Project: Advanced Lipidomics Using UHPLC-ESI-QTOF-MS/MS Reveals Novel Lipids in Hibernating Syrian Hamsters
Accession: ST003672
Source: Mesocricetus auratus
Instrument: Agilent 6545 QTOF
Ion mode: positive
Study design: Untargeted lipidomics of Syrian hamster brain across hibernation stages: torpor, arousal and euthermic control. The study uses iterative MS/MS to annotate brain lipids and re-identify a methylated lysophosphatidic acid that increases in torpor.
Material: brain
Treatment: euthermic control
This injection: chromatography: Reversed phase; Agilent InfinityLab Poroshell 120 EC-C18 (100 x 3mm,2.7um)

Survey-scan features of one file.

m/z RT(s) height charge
456.405 246 1.2e3 -
457.409 246 6.9e2 -
681.495 246 6.1e2 2
659.481 246 6.0e2 2
519.138 247 3.0e3 -
385.379 247 2.9e3 -
520.139 247 2.0e3 -
371.101 247 2.0e3 -
455.336 247 1.2e3 -
341.397 247 9.7e2 -
568.478 247 9.3e2 -
412.387 247 7.2e2 -
415.343 247 7.0e2 -
450.380 247 6.9e2 -
819.237 247 5.9e2 -
437.263 247 5.1e2 -
354.336 248 8.0e2 -
160.974 248 5.8e2 -
790.586 248 5.2e2 -
510.356 249 9.4e2 -
637.468 249 7.5e2 2
528.436 249 5.9e2 -
284.295 249 5.6e2 -
363.288 250 3.1e3 -
172.115 250 1.3e3 -
355.321 250 1.1e3 -
414.374 250 7.3e2 -
553.421 251 2.8e3 1
615.456 251 7.4e2 2
524.451 251 7.0e2 -
612.503 251 6.2e2 -
421.359 252 6.5e2 -
318.279 252 6.0e2 -
334.222 252 5.3e2 -
397.271 253 2.1e3 -
359.315 253 1.6e3 -
536.372 253 1.5e3 -
384.447 253 7.7e2 -
228.984 253 7.1e2 -
538.144 253 5.6e2 -
190.942 254 2.8e3 -
365.303 254 1.3e3 -
413.374 254 1.2e3 -
593.442 254 8.1e2 -
414.269 254 7.3e2 -
270.315 254 6.5e2 -
190.126 254 6.2e2 -
466.369 254 5.9e2 -
371.230 254 5.5e2 -
552.403 255 1.3e3 -
525.425 255 9.4e2 -
480.423 255 8.0e2 -
310.310 255 6.6e2 -
202.962 255 6.6e2 -
340.393 256 3.2e3 -
571.430 256 9.1e2 -
1124.823 256 6.2e2 -
578.417 258 9.9e2 -
372.345 258 6.6e2 -
1080.797 258 6.3e2 1
659.482 258 5.7e2 -
369.384 259 3.8e3 1
456.368 259 2.3e3 1
371.101 259 2.0e3 -
188.968 259 1.6e3 -
439.342 259 1.6e3 -
358.368 259 1.2e3 -
455.383 259 9.8e2 -
101.060 259 9.6e2 -
314.305 259 7.7e2 -
610.489 259 6.7e2 -
573.411 259 6.0e2 -
747.592 260 3.5e3 1
395.305 260 3.1e3 1
445.120 260 2.5e3 -
423.337 260 2.5e3 -
106.966 260 2.3e3 -
457.284 260 2.2e3 1
267.269 260 2.1e3 -
667.176 260 1.7e3 -
769.572 260 1.5e3 -
223.064 260 1.4e3 -
539.286 260 1.1e3 -
485.282 260 1.1e3 -
140.069 260 8.8e2 -
415.273 260 7.3e2 -
109.101 260 7.2e2 -
246.928 260 7.0e2 -
1036.770 260 7.0e2 1
499.410 260 6.2e2 -
659.504 260 5.9e2 -
586.468 260 5.6e2 -
803.543 260 5.6e2 -
383.444 261 4.8e3 -
409.321 261 2.6e3 1
279.159 261 1.8e3 1
429.288 261 1.5e3 1
658.510 261 1.5e3 -
148.954 261 1.3e3 -
457.320 261 1.3e3 -
230.957 261 1.1e3 -
113.132 261 9.3e2 -
167.034 261 8.5e2 -
821.512 261 8.0e2 -
333.300 261 7.2e2 -
186.995 261 6.6e2 -
210.196 261 6.4e2 -
479.268 261 5.8e2 -
123.117 261 5.6e2 -
144.102 261 5.4e2 -
409.184 261 5.2e2 -
476.394 261 5.1e2 -
443.305 262 1.9e3 1
437.353 262 1.4e3 -
702.535 262 1.1e3 1
782.665 262 1.1e3 -
196.181 262 8.6e2 -
259.190 262 8.5e2 -
384.419 262 5.9e2 -
559.432 262 5.9e2 -
168.149 262 5.7e2 -
741.560 262 5.6e2 -
493.420 262 5.4e2 -
132.139 262 5.3e2 -
529.423 262 5.2e2 -
374.362 262 5.2e2 -
413.266 263 1.9e3 -
481.399 263 1.2e3 -
214.253 263 1.2e3 -
992.744 263 9.7e2 1
143.125 263 8.8e2 -
421.361 263 7.4e2 -
549.417 263 5.6e2 -
475.388 263 5.2e2 -
558.428 264 8.4e2 -
111.044 264 7.9e2 -
240.154 264 6.0e2 -
566.461 264 5.7e2 -
389.320 264 5.2e2 -
429.370 265 3.7e3 -
393.296 265 2.4e3 1
401.384 265 1.0e3 -
407.313 265 9.9e2 -
948.719 265 9.6e2 1
311.305 265 9.2e2 -
129.055 265 8.5e2 -
436.269 265 5.9e2 -
521.394 265 5.6e2 -
484.410 265 5.4e2 -
147.065 265 5.2e2 -
455.348 266 6.0e2 -
345.232 266 5.9e2 -
392.354 266 5.3e2 -
522.436 266 5.3e2 -
401.344 267 1.5e3 -
163.968 267 9.4e2 -
388.341 267 6.5e2 -
525.457 267 5.2e2 -
904.693 268 1.1e3 1
436.396 268 7.5e2 -
166.086 269 5.1e2 -
860.665 270 8.4e2 1
416.372 271 6.3e2 -
172.097 271 5.5e2 -
641.539 272 5.7e2 -
138.091 272 5.3e2 -
816.640 273 1.2e3 1
472.410 273 7.0e2 -
465.331 274 5.2e2 -
441.407 275 5.2e2 -
531.371 276 7.6e2 -
479.406 276 7.1e2 -
703.535 276 5.3e2 -
772.613 277 1.1e3 1
603.451 277 1.1e3 -
298.347 278 1.2e3 -
728.587 279 1.3e3 -
824.518 279 1.3e3 -
547.365 279 6.0e2 -
242.284 281 9.4e2 -
629.469 281 6.7e2 1
371.101 281 6.6e2 -
686.236 282 3.2e3 1
241.003 282 1.7e3 -
105.029 282 1.5e3 -
825.521 282 7.2e2 -
268.998 283 9.5e2 -
934.638 284 1.9e3 1
684.562 284 1.2e3 1
975.665 284 1.2e3 1
325.228 284 8.1e2 -
154.141 284 5.3e2 -
441.399 285 5.8e2 -
370.432 286 1.2e3 -
729.590 286 5.4e2 -
640.536 288 1.3e3 -
612.163 289 2.7e3 1
226.181 289 5.1e2 -
741.194 290 2.0e3 1
382.281 290 5.7e2 -
